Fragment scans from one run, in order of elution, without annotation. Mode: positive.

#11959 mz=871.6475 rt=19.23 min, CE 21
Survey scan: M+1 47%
strong (>30%): 209.2012
medium (5-30%): 255.8994 315.0965 358.3998

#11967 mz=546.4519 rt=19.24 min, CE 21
strong (>30%): 60.9138 156.1381 236.9206 298.0679 322.4007
medium (5-30%): 101.8962 125.0728

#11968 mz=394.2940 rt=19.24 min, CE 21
strong (>30%): 71.0854 94.0128 149.0238 150.0271 209.1175 328.9909 394.2953

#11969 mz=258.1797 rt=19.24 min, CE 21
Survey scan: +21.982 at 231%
strong (>30%): 258.1791
medium (5-30%): 196.0058
weak (<5%): 61.9658 120.1309 123.9297 246.8508 249.7190

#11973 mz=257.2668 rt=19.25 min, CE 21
strong (>30%): 257.2668
weak (<5%): 194.0094 195.0127 196.0050 239.1391 254.7666

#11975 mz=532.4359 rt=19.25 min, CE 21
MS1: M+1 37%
strong (>30%): 142.1227
medium (5-30%): 68.0964 132.1456 262.2906 285.1294 317.3303 414.9394

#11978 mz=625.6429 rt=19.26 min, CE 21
strong (>30%): 88.1121 513.2592 625.6364
medium (5-30%): 172.0853 244.1192 257.0675 279.8714 357.0800 569.3195 590.5479

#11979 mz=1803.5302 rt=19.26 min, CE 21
strong (>30%): 156.7937 231.9267 321.9740 536.5107 537.0867 586.9645 836.4509 857.4672 1237.5974 1393.5458 1653.5245

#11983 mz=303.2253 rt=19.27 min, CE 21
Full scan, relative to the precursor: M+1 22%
strong (>30%): 102.1277
medium (5-30%): 58.0753 88.1119

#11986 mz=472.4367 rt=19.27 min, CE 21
strong (>30%): 70.9571 91.0701 102.1279 107.0194 324.6670

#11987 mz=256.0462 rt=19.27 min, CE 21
strong (>30%): 194.0093 256.0459
medium (5-30%): 125.1072

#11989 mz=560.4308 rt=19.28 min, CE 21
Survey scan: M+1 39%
strong (>30%): 62.9921 153.8479 155.9974 158.9652 170.1541 186.0369 205.9478 316.2759 358.0625 359.7458 518.4904

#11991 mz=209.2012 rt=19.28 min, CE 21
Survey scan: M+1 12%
strong (>30%): 209.2011
weak (<5%): 149.0233 167.0340

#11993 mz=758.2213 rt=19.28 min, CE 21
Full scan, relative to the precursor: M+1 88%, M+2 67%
strong (>30%): 299.0621 758.2217
medium (5-30%): 149.0447 221.0850 225.0429 239.0956 281.0516 341.0176 355.0704 359.0289 415.0370 429.0891 503.1081
weak (<5%): 350.8103

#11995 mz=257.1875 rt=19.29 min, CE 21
strong (>30%): 257.1874
weak (<5%): 62.9514 195.0120 196.0054

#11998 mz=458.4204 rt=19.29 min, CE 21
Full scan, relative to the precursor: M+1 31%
strong (>30%): 50.0099 63.9706 100.0680 103.0469 203.1409 242.8996 286.1976 292.9243 328.1619 331.0357 356.2968

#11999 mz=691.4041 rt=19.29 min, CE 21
strong (>30%): 203.2131 347.0841 538.8341 592.9681 666.1910

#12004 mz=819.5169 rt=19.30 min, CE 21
strong (>30%): 156.1748 164.8487 179.0553 235.9340 475.6851 805.0989

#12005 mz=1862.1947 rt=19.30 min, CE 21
strong (>30%): 152.5575 181.4273 193.6248 197.7008 211.3313 264.1421 449.0585 483.2937 551.1469 835.4633 952.8278 1722.9376

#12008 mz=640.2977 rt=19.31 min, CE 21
strong (>30%): 102.1278
medium (5-30%): 125.8762 238.1946 530.8566

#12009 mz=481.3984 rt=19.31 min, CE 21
strong (>30%): 363.7897 422.8387
medium (5-30%): 122.1319 148.8848 173.1018 202.8727 287.0604 318.7926 381.8006

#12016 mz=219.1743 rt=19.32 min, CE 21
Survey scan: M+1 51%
strong (>30%): 219.1744
weak (<5%): 177.0910

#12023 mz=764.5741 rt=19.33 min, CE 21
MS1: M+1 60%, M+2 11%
strong (>30%): 102.1277 764.5740

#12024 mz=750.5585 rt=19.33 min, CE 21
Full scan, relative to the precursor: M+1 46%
strong (>30%): 88.1120 750.5580

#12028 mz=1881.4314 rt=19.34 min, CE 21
strong (>30%): 203.0856
medium (5-30%): 190.8801 206.6884 208.5003 236.2069 284.9606 297.5320 327.4130 381.9991 398.8912 654.2260 1023.4084 1338.4232

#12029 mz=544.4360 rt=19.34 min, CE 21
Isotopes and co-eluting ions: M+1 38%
strong (>30%): 84.9570 187.7854 224.0198 227.0837

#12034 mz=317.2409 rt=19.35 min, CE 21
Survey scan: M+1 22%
strong (>30%): 102.1276
medium (5-30%): 56.0589 59.9768 74.9735 78.9796 126.1316 166.0702 170.0337 176.8471 180.9382 237.9330

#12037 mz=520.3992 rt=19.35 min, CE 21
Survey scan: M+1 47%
strong (>30%): 66.9002 88.0416 102.1275 309.3802

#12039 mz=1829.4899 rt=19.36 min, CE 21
strong (>30%): 200.2815 219.3471 262.2499 412.3065 558.5497 612.9269 615.9533 746.2488 751.0381 770.1874 1069.6523

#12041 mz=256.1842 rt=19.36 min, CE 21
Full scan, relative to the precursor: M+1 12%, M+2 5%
strong (>30%): 256.1841
weak (<5%): 174.1060 194.0093

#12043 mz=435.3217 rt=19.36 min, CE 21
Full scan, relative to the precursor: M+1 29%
strong (>30%): 156.1172 435.3256
medium (5-30%): 51.9725 105.9079 113.0469 129.0712 230.7417 282.1994

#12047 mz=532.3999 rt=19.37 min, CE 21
strong (>30%): 142.1226
medium (5-30%): 60.0873 76.0375 249.1924 303.1412 343.6531 435.2049

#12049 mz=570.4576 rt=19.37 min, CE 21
strong (>30%): 89.0598 371.2274 570.4563
medium (5-30%): 106.9159 126.0246 133.0863 245.2270 375.4047

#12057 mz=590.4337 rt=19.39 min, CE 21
strong (>30%): 102.1277
medium (5-30%): 218.7530 352.3567 461.0509

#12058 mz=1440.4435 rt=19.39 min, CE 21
strong (>30%): 168.2676 386.2751 547.9127

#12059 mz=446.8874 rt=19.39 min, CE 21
strong (>30%): 149.0233 167.0339 174.9379
medium (5-30%): 126.9391 179.0380

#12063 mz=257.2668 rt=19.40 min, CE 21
strong (>30%): 257.2669
weak (<5%): 57.9752 67.9764 94.9886 151.0033 195.0129 196.0057 215.0773 230.1427

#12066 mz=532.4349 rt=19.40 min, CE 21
strong (>30%): 142.1228
medium (5-30%): 74.9686 120.8627 143.9049 178.1298 217.0543 366.7010 478.8715 511.0247

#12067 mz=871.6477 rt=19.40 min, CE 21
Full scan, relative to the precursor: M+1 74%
strong (>30%): 209.2011
medium (5-30%): 122.9972 160.0460 163.0913 175.0672 250.1391 259.7256 317.7854 773.5259

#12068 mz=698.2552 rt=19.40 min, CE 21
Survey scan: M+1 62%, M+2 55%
strong (>30%): 102.1279 221.0844 239.0949 295.1032 369.1223 698.2524
medium (5-30%): 93.0894 94.9221 149.0450 239.9267 277.2656 299.0591

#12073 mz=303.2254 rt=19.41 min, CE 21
strong (>30%): 102.1277
medium (5-30%): 86.0020 88.1123 259.3071

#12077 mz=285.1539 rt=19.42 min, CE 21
strong (>30%): 159.0131 201.0600 243.1066 285.1534
medium (5-30%): 83.0849 93.0823 93.9211 116.9660 149.9616 171.0284 185.0276 185.9486 199.0451 241.0910

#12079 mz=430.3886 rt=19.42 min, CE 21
strong (>30%): 158.9641
medium (5-30%): 60.0809 64.9774 181.0288 208.9521 220.8548 367.4120 430.3893

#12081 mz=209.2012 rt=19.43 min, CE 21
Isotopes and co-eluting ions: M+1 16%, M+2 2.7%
strong (>30%): 209.2010
weak (<5%): 149.0233 167.0338

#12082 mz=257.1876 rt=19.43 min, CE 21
strong (>30%): 257.1876
weak (<5%): 137.9943 144.0608 195.0130 196.0053

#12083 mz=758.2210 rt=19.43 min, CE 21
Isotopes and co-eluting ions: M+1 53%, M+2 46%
strong (>30%): 758.2211
medium (5-30%): 149.0449 221.0846 225.0427 239.0947 281.0508 299.0616 355.0698 359.0282 415.0349 429.0893 503.1078
weak (<5%): 91.0575 341.0182

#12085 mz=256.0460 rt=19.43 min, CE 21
strong (>30%): 194.0092 256.0460
medium (5-30%): 88.0757 125.1073

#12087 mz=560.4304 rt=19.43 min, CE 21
strong (>30%): 75.9821 170.1539 410.2939 526.6237

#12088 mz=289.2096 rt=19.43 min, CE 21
strong (>30%): 88.1121 203.0850
medium (5-30%): 57.0859 82.0851 97.0449 195.2087

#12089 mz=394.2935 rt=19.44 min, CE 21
strong (>30%): 53.0083 61.9076 74.9732 76.8794 150.0267 151.0284 209.1176 244.2783 246.0707 252.7996 287.7244 341.3921

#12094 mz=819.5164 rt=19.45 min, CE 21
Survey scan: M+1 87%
strong (>30%): 91.0065 107.9254 123.0175 156.1749 181.0202 291.3033 349.1612 423.3748 568.1163 603.4022 741.5125

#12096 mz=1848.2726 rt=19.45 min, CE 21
strong (>30%): 163.2340 207.8720 319.4054 554.1843 624.9576 1051.1617 1226.0397

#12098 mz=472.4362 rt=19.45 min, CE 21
strong (>30%): 102.1279
medium (5-30%): 53.9570 132.9599 449.4309

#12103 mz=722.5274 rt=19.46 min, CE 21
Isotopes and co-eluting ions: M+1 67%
strong (>30%): 663.4529 722.5270
medium (5-30%): 495.2660 551.3273 607.3891
weak (<5%): 105.0237 184.8588 241.3058 249.9746 286.7391 326.9170 350.8763 560.8463

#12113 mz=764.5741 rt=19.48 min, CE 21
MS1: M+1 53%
strong (>30%): 102.1277 764.5740

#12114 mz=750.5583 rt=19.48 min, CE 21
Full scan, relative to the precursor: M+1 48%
strong (>30%): 88.1120 750.5579

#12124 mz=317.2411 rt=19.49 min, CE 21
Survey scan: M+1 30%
strong (>30%): 102.1277
medium (5-30%): 231.8976 247.7886 296.1982

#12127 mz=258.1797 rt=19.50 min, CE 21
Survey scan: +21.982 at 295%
strong (>30%): 258.1788
medium (5-30%): 196.0051
weak (<5%): 103.9583 184.9624 203.0708

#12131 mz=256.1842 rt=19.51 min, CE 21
strong (>30%): 256.1841
weak (<5%): 125.1074 194.0092

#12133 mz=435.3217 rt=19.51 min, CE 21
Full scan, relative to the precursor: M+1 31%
strong (>30%): 67.0453 435.3244
medium (5-30%): 70.0129 208.8495

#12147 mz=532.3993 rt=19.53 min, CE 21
strong (>30%): 142.1229
medium (5-30%): 95.9715 142.1588 496.2418

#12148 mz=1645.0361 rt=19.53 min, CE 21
strong (>30%): 185.6239 186.7440 241.2820 500.1722 578.2088 686.1052 1061.2397 1387.2000

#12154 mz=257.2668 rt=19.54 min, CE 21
strong (>30%): 257.2669
weak (<5%): 58.0513 100.9395 126.1105 130.9818 190.1118 195.0127

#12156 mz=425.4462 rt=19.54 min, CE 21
strong (>30%): 143.9713 194.8123 243.2475 315.7929 359.2893

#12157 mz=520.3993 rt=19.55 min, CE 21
strong (>30%): 73.9910 102.1274 150.1631 483.9526 515.5269

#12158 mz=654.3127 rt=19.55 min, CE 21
strong (>30%): 88.1122
medium (5-30%): 77.8833 100.9689 158.9640 184.8196 185.9289 197.9058 284.1162 355.0178 383.4026 483.7581 505.2011 594.4109

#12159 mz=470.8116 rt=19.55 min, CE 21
strong (>30%): 71.9969 71.9993 98.1231 120.8526 130.1444 174.1481 178.8271 184.0570 287.2472 345.7130 348.6685 408.7854 413.2674 437.4731

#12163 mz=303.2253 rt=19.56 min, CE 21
strong (>30%): 102.1277
medium (5-30%): 56.9462 88.1121 132.1708

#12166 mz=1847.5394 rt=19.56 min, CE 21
strong (>30%): 152.1315 199.5156 238.8066 262.7832 362.4068 1302.3727 1348.6184

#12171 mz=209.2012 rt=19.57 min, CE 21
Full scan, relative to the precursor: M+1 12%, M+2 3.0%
strong (>30%): 209.2011
weak (<5%): 149.0233 167.0340

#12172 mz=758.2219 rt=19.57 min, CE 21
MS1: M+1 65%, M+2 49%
strong (>30%): 758.2209
medium (5-30%): 149.0448 221.0843 281.0506 299.0616 341.0183 355.0697 359.0287 415.0370 429.0881 503.1060
weak (<5%): 225.0432 344.9772 703.7605

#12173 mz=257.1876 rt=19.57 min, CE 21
strong (>30%): 257.1876
weak (<5%): 61.0653 88.0759 125.1074 168.1447 173.0386 195.0128

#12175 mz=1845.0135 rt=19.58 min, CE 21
strong (>30%): 223.3245 282.4107 296.6816 312.5635 419.1822 511.4599 565.7562 1177.0017

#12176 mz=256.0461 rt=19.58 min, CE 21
strong (>30%): 194.0092 256.0461
medium (5-30%): 125.1073

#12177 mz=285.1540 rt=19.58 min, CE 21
strong (>30%): 116.9661 159.0132 201.0600 243.1068 285.1539
medium (5-30%): 56.0303 73.8759 148.8394 160.8108 241.0919

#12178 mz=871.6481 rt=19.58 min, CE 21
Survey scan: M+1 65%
strong (>30%): 209.2011
medium (5-30%): 124.0805 137.0936 207.8867 346.7266 673.9245 773.2993

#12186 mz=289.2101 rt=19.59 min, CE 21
strong (>30%): 88.1121
medium (5-30%): 66.2754 103.1222 127.2948 168.1604 169.4550 195.3229

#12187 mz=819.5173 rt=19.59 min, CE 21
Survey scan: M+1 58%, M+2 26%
strong (>30%): 156.1751 349.2245 349.7158 380.2758

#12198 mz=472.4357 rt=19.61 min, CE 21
strong (>30%): 57.9681 65.9136 73.9060 96.9553 102.1277 113.0462 197.7798 198.8950 208.0397 228.1400 286.6997 337.8027 429.2368
medium (5-30%): 377.9973

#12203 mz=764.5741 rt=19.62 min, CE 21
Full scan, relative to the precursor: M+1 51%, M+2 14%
strong (>30%): 102.1276 764.5736

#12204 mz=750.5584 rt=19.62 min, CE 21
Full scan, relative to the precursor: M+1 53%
strong (>30%): 88.1120 750.5582

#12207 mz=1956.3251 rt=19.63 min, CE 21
strong (>30%): 203.0849 1225.4830
medium (5-30%): 199.1849 278.9383 631.9346 849.4261 1340.9353

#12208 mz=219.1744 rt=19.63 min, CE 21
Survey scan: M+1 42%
strong (>30%): 219.1743
weak (<5%): 51.0179 78.0025 81.0472

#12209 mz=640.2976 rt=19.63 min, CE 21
strong (>30%): 102.1276
medium (5-30%): 103.1311 124.0794 157.9256 158.1021 215.1945

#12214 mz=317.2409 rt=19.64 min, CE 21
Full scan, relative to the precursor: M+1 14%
strong (>30%): 102.1276
medium (5-30%): 51.9443 56.0631 125.1382 125.9827

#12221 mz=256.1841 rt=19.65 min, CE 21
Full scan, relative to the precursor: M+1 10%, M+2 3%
strong (>30%): 256.1842
weak (<5%): 125.1072 194.0093

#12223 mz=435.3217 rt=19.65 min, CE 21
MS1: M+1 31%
strong (>30%): 98.9842 202.0898 435.3246
medium (5-30%): 93.8733 152.0616 229.8224 276.2183

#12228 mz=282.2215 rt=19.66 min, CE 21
strong (>30%): 282.2218
weak (<5%): 94.0249

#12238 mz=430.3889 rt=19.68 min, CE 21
strong (>30%): 158.9639
medium (5-30%): 60.0808 64.9774 258.7137 267.2727 270.0023 277.8085 283.0557 341.1581 430.3870

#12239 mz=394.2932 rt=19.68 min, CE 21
strong (>30%): 110.9084 116.9636 150.0268 158.9465 168.9239 207.2023 209.1169 248.1318 349.0713 384.4536 394.2954

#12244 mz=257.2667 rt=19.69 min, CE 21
strong (>30%): 257.2669
weak (<5%): 73.9616 103.0738 146.1657 195.0124 196.0047 236.2139

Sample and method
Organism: Homo sapiens; human cytomegalovirus
MS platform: Thermo Orbitrap Exploris 240
Preparation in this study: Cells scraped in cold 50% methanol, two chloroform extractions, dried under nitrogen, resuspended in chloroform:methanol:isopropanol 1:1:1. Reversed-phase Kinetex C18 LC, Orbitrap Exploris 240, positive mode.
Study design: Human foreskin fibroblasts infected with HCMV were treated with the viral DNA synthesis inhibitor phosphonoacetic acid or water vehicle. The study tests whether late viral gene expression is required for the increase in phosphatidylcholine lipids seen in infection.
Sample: material: cultured primary fibroblast cells; dose: 100 ug/mL; strain: primary human foreskin fibroblasts (HFF); treatment: HCMV infection with phosphonoacetic acid; time: 72 hours post infection; method: positive mode, reversed phase C18
Project: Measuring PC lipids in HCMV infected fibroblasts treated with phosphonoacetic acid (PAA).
